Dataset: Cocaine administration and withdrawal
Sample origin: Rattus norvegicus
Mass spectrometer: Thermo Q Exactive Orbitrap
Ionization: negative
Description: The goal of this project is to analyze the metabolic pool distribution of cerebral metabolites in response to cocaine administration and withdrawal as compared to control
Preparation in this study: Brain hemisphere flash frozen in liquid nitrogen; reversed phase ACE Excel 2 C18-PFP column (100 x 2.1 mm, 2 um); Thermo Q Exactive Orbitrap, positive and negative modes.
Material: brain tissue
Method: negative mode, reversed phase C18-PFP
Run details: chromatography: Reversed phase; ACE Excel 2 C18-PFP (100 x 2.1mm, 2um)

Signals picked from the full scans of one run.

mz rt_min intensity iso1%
804.7 5.26 9.3e3 -
837.4 5.26 9.2e3 73
936.5 5.26 8.4e3 -
488.0 5.26 8.2e3 -
575.2 5.26 7.9e3 -
538.4 5.26 7.5e3 -
789.8 5.26 7.5e3 -
469.3 5.26 6.3e3 -
293.3 5.26 4.0e4 -
875.2 5.26 3.8e4 -
630.7 5.26 3.4e4 -
887.2 5.26 2.4e4 -
902.1 5.26 1.9e4 73
415.2 5.26 1.9e4 -
992.1 5.26 1.7e4 -
646.6 5.26 1.6e4 -
689.9 5.26 8.0e3 -
945.5 5.26 7.9e3 -
959.2 5.26 6.8e3 -
751.2 5.26 5.9e3 -
359.3 5.27 4.1e4 31
383.1 5.27 2.4e4 -
550.6 5.27 1.8e4 -
877.3 5.27 1.3e4 -
672.4 5.27 1.3e4 -
896.5 5.27 1.2e4 -
568.4 5.27 1.1e4 -
831.0 5.27 8.7e3 -
776.7 5.27 7.4e3 -
994.3 5.27 6.9e3 -
950.8 5.28 3.9e4 -
527.5 5.28 2.4e4 -
320.8 5.28 2.0e4 -
309.3 5.28 2.0e4 -
384.3 5.28 1.6e4 -
973.3 5.28 1.5e4 -
715.8 5.28 1.4e4 -
802.9 5.28 1.1e4 -
351.3 5.28 1.1e4 -
600.1 5.28 6.1e3 -
269.3 5.28 3.9e4 -
904.7 5.28 3.5e4 -
682.1 5.28 2.1e4 -
199.2 5.28 1.5e4 -
374.0 5.28 1.5e4 -
93.1 5.28 1.4e4 -
965.9 5.28 1.4e4 -
931.1 5.28 1.3e4 -
369.4 5.28 1.3e4 -
910.9 5.28 1.2e4 -
472.4 5.28 1.0e4 -
903.8 5.28 1.0e4 -
623.7 5.28 9.8e3 -
999.2 5.28 8.7e3 -
417.6 5.28 8.7e3 -
829.9 5.28 8.6e3 -
666.6 5.28 7.9e3 -
685.8 5.28 7.5e3 -
826.7 5.28 6.8e3 -
928.3 5.29 2.9e4 75
373.1 5.29 2.9e4 -
543.3 5.29 2.8e4 -
542.2 5.29 2.7e4 -
396.2 5.29 2.0e4 -
766.9 5.29 1.5e4 -
324.4 5.29 1.4e4 -
758.5 5.29 1.4e4 -
318.3 5.29 1.3e4 -
761.9 5.29 9.7e3 -
692.5 5.29 6.9e3 -
368.3 5.29 6.2e3 -
615.1 5.29 3.5e4 -
607.0 5.29 3.3e4 -
659.1 5.29 3.1e4 -
698.9 5.29 2.3e4 -
402.1 5.29 2.3e4 -
449.4 5.29 2.0e4 -
722.3 5.29 1.8e4 -
416.4 5.29 1.4e4 -
685.1 5.29 1.2e4 -
410.0 5.29 1.2e4 -
672.7 5.29 1.1e4 -
640.2 5.29 9.6e3 -
169.1 5.29 8.5e3 -
757.6 5.29 6.3e3 -
470.2 5.30 3.5e4 -
447.3 5.30 2.6e4 -
952.0 5.30 2.4e4 -
609.2 5.30 2.3e4 -
372.4 5.30 1.9e4 -
887.6 5.30 1.9e4 -
393.2 5.30 1.6e4 -
684.2 5.30 1.5e4 -
903.4 5.30 1.2e4 -
866.6 5.30 8.9e3 -
888.2 5.31 2.5e4 -
516.8 5.31 2.2e4 -
559.6 5.31 2.1e4 -
728.5 5.31 2.0e4 -
477.3 5.31 1.9e4 -
